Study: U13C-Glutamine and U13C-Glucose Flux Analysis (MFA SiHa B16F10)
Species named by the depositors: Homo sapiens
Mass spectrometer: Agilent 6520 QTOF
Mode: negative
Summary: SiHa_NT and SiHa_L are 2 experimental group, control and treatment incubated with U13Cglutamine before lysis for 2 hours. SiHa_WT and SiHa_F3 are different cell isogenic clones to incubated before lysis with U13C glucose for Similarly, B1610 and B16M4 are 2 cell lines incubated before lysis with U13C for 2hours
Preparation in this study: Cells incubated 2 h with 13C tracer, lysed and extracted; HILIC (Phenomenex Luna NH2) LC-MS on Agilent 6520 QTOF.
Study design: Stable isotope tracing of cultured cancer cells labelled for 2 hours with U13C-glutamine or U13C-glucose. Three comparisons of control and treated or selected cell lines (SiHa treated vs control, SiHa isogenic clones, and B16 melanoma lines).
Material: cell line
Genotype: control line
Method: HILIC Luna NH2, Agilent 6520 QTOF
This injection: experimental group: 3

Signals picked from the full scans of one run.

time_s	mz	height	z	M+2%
357	147.043	1.5e3	-	-
358	275.106	1.6e3	-	-
359	465.162	1.6e3	-	-
359	752.538	1.3e3	1	-
360	792.566	1.4e3	-	-
360	192.056	1.2e3	-	-
361	289.096	1.6e3	-	-
362	662.234	1.5e3	1	-
362	135.032	1.0e3	-	-
363	334.126	1.8e3	-	-
364	702.509	1.3e3	-	-
364	239.078	1.3e3	-	-
364	291.100	1.0e3	-	-
365	352.147	1.1e3	-	-
365	803.588	1.0e3	-	-
366	192.060	1.4e3	-	-
366	120.037	1.2e3	-	-
367	817.582	1.1e3	-	-
368	335.133	1.8e3	-	-
370	344.090	1.8e3	-	-
370	802.590	1.3e3	-	-
370	392.290	9.8e2	-	-
371	776.567	2.3e3	-	-
371	767.549	2.2e3	-	-
371	352.142	1.3e3	-	-
372	830.591	1.9e3	1	-
372	223.047	1.7e3	-	-
374	318.098	2.2e3	-	-
374	289.054	2.1e3	-	-
374	413.169	1.5e3	-	-
375	173.098	1.2e3	-	-
376	223.049	2.1e3	-	-
376	729.529	1.0e3	1	-
377	763.566	1.7e3	-	-
377	289.100	1.7e3	-	-
377	621.303	1.4e3	-	-
377	233.047	1.0e3	-	-
378	229.132	2.7e3	-	-
378	699.512	1.7e3	-	-
378	263.024	1.2e3	-	-
379	249.028	2.1e3	-	-
379	602.326	1.5e3	1	-
379	291.107	1.2e3	-	-
379	176.983	1.0e3	-	-
380	171.136	1.2e3	-	-
381	728.525	2.0e3	-	-
381	465.168	1.9e3	-	-
381	791.562	1.8e3	-	-
381	325.032	1.8e3	-	-
381	601.310	1.4e3	-	-
381	635.209	1.3e3	-	-
381	256.096	1.3e3	-	-
381	519.116	1.2e3	-	-
382	443.131	2.3e3	-	-
382	279.082	1.6e3	-	-
382	215.032	1.5e3	-	-
382	212.080	1.0e3	-	-
383	388.126	1.5e3	-	-
383	519.108	1.2e3	-	-
383	139.984	1.0e3	-	-
384	619.288	2.0e3	-	-
384	336.898	1.8e3	-	-
384	571.289	1.6e3	-	-
384	367.241	1.4e3	1	-
384	442.190	1.4e3	-	-
384	725.527	1.4e3	-	-
384	636.212	1.0e3	-	-
386	174.955	2.2e3	-	-
386	258.920	2.0e3	-	-
386	334.136	1.3e3	-	-
386	186.973	1.2e3	-	-
387	289.060	2.5e3	-	-
387	724.524	2.5e3	-	-
387	116.963	1.2e3	-	-
387	261.058	1.1e3	-	-
387	958.971	1.0e3	-	-
388	272.101	1.6e3	-	-
388	286.097	1.3e3	-	-
388	673.485	9.9e2	-	-
389	249.031	2.2e3	-	-
389	229.131	1.3e3	-	-
389	736.530	1.1e3	1	-
390	598.305	2.0e3	-	-
390	442.134	1.5e3	-	-
390	197.019	1.1e3	-	-
392	174.059	3.0e3	-	-
392	173.957	2.8e3	-	-
393	215.035	1.6e3	-	-
393	182.046	1.6e3	-	-
394	141.016	2.0e3	-	-
394	263.028	1.1e3	-	-
394	479.175	9.9e2	-	-
395	767.563	2.2e3	1	21
395	345.123	1.7e3	-	-
395	795.563	1.5e3	-	-
395	173.101	1.4e3	-	-
395	212.078	1.0e3	-	-
396	331.267	1.8e3	-	-
396	194.939	1.6e3	-	-
397	275.104	1.4e3	-	-
398	171.006	3.2e3	-	-
399	289.060	2.3e3	-	-
399	177.039	1.7e3	-	-
400	229.094	2.4e3	-	-
400	793.575	1.9e3	-	-
400	165.060	1.4e3	-	-
400	600.509	1.2e3	-	-
400	574.298	1.2e3	-	-
400	300.113	1.1e3	-	-
401	571.287	1.9e3	-	-
401	253.020	1.3e3	-	-
401	728.523	1.1e3	1	-
402	232.924	2.6e3	-	-
402	155.946	2.1e3	-	-
402	171.136	1.4e3	-	-
402	256.235	1.3e3	-	-
402	576.489	1.2e3	-	-
402	209.068	1.1e3	-	-
403	208.070	2.6e3	-	-
403	131.072	2.0e3	-	-
403	167.065	1.3e3	-	-
404	335.138	1.6e3	-	-
404	286.101	1.1e3	-	-
405	275.106	1.7e3	-	-
405	728.563	9.8e2	-	-
406	352.856	1.1e3	-	-
408	279.080	2.4e3	-	-
409	317.124	1.2e3	-	-
409	115.075	1.2e3	-	-
409	310.899	1.2e3	-	-
411	157.122	2.7e3	-	-
411	599.501	2.4e3	-	-
411	285.046	1.6e3	-	-
412	794.554	2.3e3	-	-
412	832.514	1.9e3	-	-
412	848.616	1.4e3	-	-
413	758.566	1.2e3	-	-
414	221.055	2.3e3	-	-
414	345.124	1.6e3	-	-
414	173.098	1.4e3	-	-
415	699.500	2.0e3	-	-
415	272.101	1.8e3	-	-
416	286.099	1.6e3	-	-
416	212.078	1.5e3	-	-
417	806.499	3.4e3	-	-
417	93.035	2.0e3	-	-
417	352.073	1.7e3	-	-
417	359.117	1.4e3	-	-
418	600.235	1.9e3	-	-
418	233.045	1.2e3	-	-
418	745.552	9.9e2	-	-
419	336.898	1.7e3	-	-
419	598.528	1.4e3	-	-
420	172.099	1.5e3	-	-
420	176.983	1.2e3	-	-
420	442.177	1.0e3	-	-
422	847.612	2.6e3	-	-
422	156.945	1.7e3	-	-
422	334.141	1.2e3	-	-
423	235.181	2.5e3	-	-
423	807.503	1.9e3	-	-
423	286.100	1.6e3	-	-
423	582.510	1.6e3	1	-
423	700.503	1.1e3	-	-
424	822.585	2.4e3	1	-
424	243.179	1.8e3	-	-
424	538.510	1.3e3	-	-
429	392.140	2.1e3	-	-
429	854.559	1.7e3	-	-
429	209.069	1.2e3	-	-
429	758.539	1.2e3	-	-
430	345.111	1.5e3	-	-
430	295.999	1.1e3	-	-
430	354.853	1.0e3	-	-
431	437.166	2.1e3	-	-
431	292.891	1.8e3	-	-
431	291.102	1.5e3	-	-
432	437.171	1.7e3	-	-
432	388.815	1.1e3	-	-
433	479.174	1.9e3	-	-
433	466.175	1.7e3	-	-
433	275.106	1.5e3	-	-
433	601.235	1.1e3	-	-
434	407.155	2.2e3	-	-
434	74.025	2.1e3	-	-
434	782.496	1.8e3	1	-
434	389.307	1.7e3	1	-
434	229.093	1.2e3	-	-
434	386.817	1.2e3	-	-
435	939.643	3.1e3	1	21
435	235.180	2.4e3	-	-
435	767.546	2.3e3	-	-
435	534.222	2.0e3	-	-
435	202.105	1.4e3	-	-
435	335.137	1.3e3	-	-
435	352.859	1.2e3	-	-
435	451.162	1.1e3	-	-
435	205.159	1.0e3	-	-
436	218.023	2.3e3	-	-
436	718.529	1.7e3	-	-
